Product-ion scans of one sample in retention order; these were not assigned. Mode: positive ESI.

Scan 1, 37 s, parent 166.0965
77.0399 17
79.0542 5
80.0546 1
91.0551 15
92.0587 2
93.0699 11
95.0502 7
96.0551 1
102.0478 2
103.0557 100
104.0590 9
105.0466 14
106.0507 1
107.0494 3
118.0649 2
119.0725 5
120.0830 72
121.0843 7

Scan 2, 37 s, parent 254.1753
98.0640 7
99.0916 8
113.0257 5
120.0821 5
125.0749 14
133.9801 5
137.0443 4
147.0395 4
167.1179 20
168.1235 4
194.1270 16
195.1149 100
196.1137 10
197.1169 10
212.1459 4
221.1138 3
234.1427 3

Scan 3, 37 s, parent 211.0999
94.0686 22
110.0973 24
139.0513 15
144.0790 11
146.0596 22
168.0661 100
169.0700 29
183.0894 47
192.0810 12
196.0672 99
197.0686 30

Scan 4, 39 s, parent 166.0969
77.0398 20
79.0567 11
80.0572 2
84.9602 2
91.0536 15
92.0565 4
93.0707 14
95.0499 22
102.0475 3
102.9552 1
103.0552 100
104.0580 13
105.0462 20
106.0493 4
118.0676 4
119.0727 5
120.0824 97
121.0849 16
122.9234 1
129.0396 1

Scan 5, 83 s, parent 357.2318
70.0608 5
86.0951 5
130.0552 10
147.0707 14
164.1181 8
188.0744 7
189.0722 9
226.0990 8
227.0925 12
228.1048 9
229.1666 9
244.1315 100
245.1342 11
245.2839 7
291.2272 6
318.0425 7

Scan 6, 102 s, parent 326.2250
70.0661 10
86.1000 7
116.0762 7
146.0519 6
172.0417 4
175.1151 5
180.0926 5
196.0816 7
197.0956 6
207.0432 5
211.1352 9
213.1250 100
214.1247 18
215.1271 6
229.1519 4
236.0681 4
245.0838 5
252.0577 4
256.1217 4
274.1359 6
280.1629 5
282.1187 6

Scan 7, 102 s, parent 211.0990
70.0627 5
84.0636 5
110.0706 11
138.1284 3
146.0519 4
154.0753 3
156.0755 3
168.0694 100
168.1597 3
169.0708 20
170.0661 3
181.0776 10
182.0879 6
183.0921 41
184.0957 4
192.0634 3
194.0738 5
196.0633 23
197.0661 12

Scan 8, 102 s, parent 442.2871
70.0627 4
86.0949 8
101.0682 3
133.0595 6
140.0678 8
169.1364 5
171.0733 4
185.1659 13
188.0693 9
189.0806 3
197.1286 6
209.0842 3
212.1031 5
213.0888 12
215.1458 9
227.1012 6
230.1146 100
231.1131 7
233.0649 5
244.1232 9
290.0965 6
371.1393 4

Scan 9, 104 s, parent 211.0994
110.0791 6
125.0738 2
140.0454 3
153.0748 3
154.0700 3
155.0685 2
162.1034 3
166.0630 3
167.0707 4
168.0687 100
169.0721 13
178.1054 3
179.0594 5
181.0763 5
182.0826 8
183.0923 44
184.1033 7
193.0833 2
194.7762 3
196.0654 67
197.0729 12
200.0508 3

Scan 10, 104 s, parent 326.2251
70.0660 11
72.0776 5
83.0616 6
86.0978 7
91.0581 3
98.0603 6
116.0709 11
117.0729 4
132.0763 4
160.0849 4
183.1503 5
190.0310 8
196.0592 4
211.1500 5
213.1230 100
214.1242 14
215.1367 4
236.1322 5
246.0230 4
250.1794 4
279.1400 4
300.1484 5

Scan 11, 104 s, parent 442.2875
86.0978 5
101.0684 3
133.0627 3
167.0707 2
169.1283 3
173.1293 10
176.1205 3
183.1417 3
184.1130 4
185.1618 8
211.1540 3
212.0975 7
212.9919 4
213.0852 32
214.1191 4
230.1149 100
231.1180 11
244.1267 23
314.1442 3
329.1776 3
388.8565 4
390.0011 3

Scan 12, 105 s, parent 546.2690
70.0660 8
142.0868 6
157.0971 28
185.0944 40
186.0953 6
187.1087 43
188.0656 10
200.1008 7
215.1343 31
217.0951 5
230.1132 15
235.0943 48
236.0871 5
296.1204 6
308.1478 5
314.1350 16
315.1278 5
331.1675 7
332.1473 100
333.1447 7
374.1790 5
453.1946 8

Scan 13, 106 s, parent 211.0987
70.0682 2
73.0549 1
77.0353 2
110.0743 1
111.0895 2
130.0574 1
131.0601 1
142.0513 2
153.0511 1
166.0628 2
167.0614 2
167.9955 1
168.0687 100
169.0727 14
170.0785 2
181.0764 5
182.0822 4
183.0935 24
184.0947 6
192.0693 1
196.0648 31
197.0674 7

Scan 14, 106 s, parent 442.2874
70.0686 3
86.0970 8
129.1047 1
133.0622 3
146.0598 2
147.0784 5
148.1082 1
169.1320 3
173.1328 3
183.1446 2
185.1655 8
197.1258 3
212.1107 4
213.0887 16
227.1073 2
229.1515 2
230.1148 100
231.1193 7
232.1112 3
233.0663 2
244.1301 14
251.1481 2

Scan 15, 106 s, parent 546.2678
70.0680 12
148.0562 6
157.0972 25
167.0900 6
179.1058 6
182.0774 6
185.0915 45
187.1047 55
199.0984 8
203.1033 18
215.1383 20
217.0857 6
230.1102 39
235.0968 50
236.0855 6
245.0819 7
270.1931 7
316.1917 10
331.1687 7
332.1443 100
333.1510 20
334.1525 6

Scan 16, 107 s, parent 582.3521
84.0440 8
129.1024 72
130.1060 6
151.0627 6
180.0866 8
181.1379 8
195.0748 16
209.1268 6
212.0998 9
215.1387 100
216.1441 12
222.1231 9
225.1223 6
230.1227 7
240.1336 38
343.2370 21
351.1652 30
368.1960 14
465.2494 14
483.2774 7
520.3161 6
536.3252 8

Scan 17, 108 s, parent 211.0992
110.0715 3
117.0580 1
129.0529 1
142.0515 1
154.0701 1
168.0694 100
169.0720 11
181.0730 3
182.0850 6
183.0926 33
184.0970 2
196.0651 30
197.0707 3

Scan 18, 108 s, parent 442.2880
70.0672 3
86.0984 2
115.0884 1
130.0500 2
133.0607 3
147.0766 3
169.1376 1
173.1294 2
184.1126 2
185.1653 8
197.1277 1
212.1019 1
213.0889 20
214.0977 2
230.1148 100
231.1162 8
233.0696 2
244.1297 13
245.1307 2
329.1827 3

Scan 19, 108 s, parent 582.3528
62.9955 7
129.1020 82
130.1061 11
141.1083 7
180.0724 7
195.0772 6
208.1456 6
215.1404 100
216.1384 6
223.0739 8
226.1510 7
240.1349 41
254.1471 7
325.2206 8
343.2341 20
344.2344 10
350.1902 6
351.1624 23
368.2014 14
465.2481 18
483.2609 10
565.3144 6

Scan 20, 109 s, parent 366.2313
83.0617 14
107.0493 14
108.0474 16
110.0734 100
125.1096 14
133.0598 13
135.0745 17
136.0690 14
160.0770 16
166.0679 67
178.1346 25
187.1054 17
199.1055 12
206.1366 14
223.1569 28
229.1485 35
230.0842 14
234.1276 22
235.1201 61
310.0794 13
330.2000 14
354.1763 13

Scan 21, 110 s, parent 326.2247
70.0661 17
86.0979 6
98.0578 6
116.0720 15
120.0852 7
129.1048 4
147.1172 7
163.0503 5
164.1100 5
166.0591 6
172.0526 6
185.1664 6
190.0376 6
197.1319 9
211.1521 12
213.1252 100
214.1322 19
238.0707 5
248.1273 5
250.1091 5
282.7299 7
303.1599 5

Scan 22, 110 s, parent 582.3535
84.0793 16
129.1036 35
167.0867 32
169.1369 10
188.1095 10
195.0879 12
196.0820 10
210.1183 12
215.1419 100
216.1469 18
240.1362 39
244.1316 10
254.1574 12
258.0948 14
298.1424 10
315.1735 10
343.2469 27
349.1643 16
351.1578 15
368.1969 24
465.2490 16
572.3865 12

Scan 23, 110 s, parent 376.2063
125.0720 12
135.0918 14
140.0682 14
144.1177 14
153.1023 19
172.0923 11
181.1063 20
196.0848 14
209.0663 12
229.1560 38
230.1653 21
233.1292 15
234.1286 17
239.1401 58
240.1383 14
243.0631 13
251.0273 17
263.1120 11
281.1460 11
295.1760 16
312.1913 100
374.2411 11

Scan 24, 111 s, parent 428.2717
70.0683 14
86.0988 5
87.1002 7
98.0604 4
113.1074 4
130.0511 4
131.0530 4
141.1071 7
147.0793 33
148.0798 6
157.1295 13
199.1045 3
209.1007 4
211.0988 4
225.1226 6
226.1261 7
227.1060 13
228.1000 4
244.1302 100
245.1344 12
314.1698 5
336.0808 4

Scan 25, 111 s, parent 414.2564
84.0435 8
86.0947 7
117.0731 8
130.0553 12
140.0833 9
143.1221 20
144.0718 8
147.0793 71
163.0910 9
188.0746 9
213.1243 73
214.1181 13
225.1035 7
227.1087 21
228.1067 7
229.1205 9
244.1316 100
245.1219 14
251.0878 8
254.1265 7
362.1336 10
409.7045 8

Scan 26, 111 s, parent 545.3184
119.0870 13
153.1013 6
171.1113 7
185.0883 6
186.0869 7
199.1108 12
202.1226 6
203.1022 15
215.1407 91
230.1141 100
231.1175 13
235.0904 6
252.1002 8
269.1259 6
285.1522 7
287.1419 14
296.1291 7
298.1795 9
313.1625 7
316.1879 22
331.1631 16
409.2039 7

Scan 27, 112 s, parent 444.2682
70.0651 10
86.0966 14
115.0885 4
130.0522 12
133.0599 3
147.0779 39
169.1351 16
173.1295 29
174.1326 3
181.0977 3
185.1663 11
197.1311 8
203.1045 3
213.0911 17
226.1139 3
227.1050 26
228.1067 4
230.1150 81
231.1178 9
244.1306 100
245.1348 12
246.1334 5

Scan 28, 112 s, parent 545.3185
70.0667 7
119.0816 21
153.1008 9
185.0933 6
195.0765 13
199.1097 10
202.1179 9
212.1079 7
213.0882 6
215.1409 100
216.1407 15
217.1373 6
230.1157 91
231.1200 9
252.0955 6
287.1395 6
296.1305 6
298.1728 12
314.1333 7
316.1868 39
317.1930 6
331.1682 18

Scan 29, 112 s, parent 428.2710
86.0993 6
87.1003 3
122.0418 2
130.0539 7
147.0786 12
156.0783 2
157.1364 12
168.0610 2
183.1482 7
187.1230 2
215.1370 3
217.1251 5
227.1056 12
229.1512 3
230.1197 3
244.1307 100
245.1322 7
262.0626 2
293.1559 2
314.1742 5
315.1735 2
375.2283 2

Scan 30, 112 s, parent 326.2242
70.0667 13
86.0920 4
116.0752 5
122.0770 7
124.1207 5
130.0626 4
144.0794 4
147.0322 4
153.9911 5
155.1560 4
172.0506 10
183.1473 8
190.0336 5
211.1489 6
213.1252 100
214.1313 7
221.1335 6
229.1652 5
246.1434 6
255.1746 4
276.1561 5
278.1616 4

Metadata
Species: Pseudomonas aeruginosa
Acquired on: microTOF LC
Study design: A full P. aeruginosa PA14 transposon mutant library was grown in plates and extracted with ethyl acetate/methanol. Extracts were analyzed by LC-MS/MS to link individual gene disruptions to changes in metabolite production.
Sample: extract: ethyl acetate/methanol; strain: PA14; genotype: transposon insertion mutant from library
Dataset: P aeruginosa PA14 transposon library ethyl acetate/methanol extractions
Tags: proteomics
Accession: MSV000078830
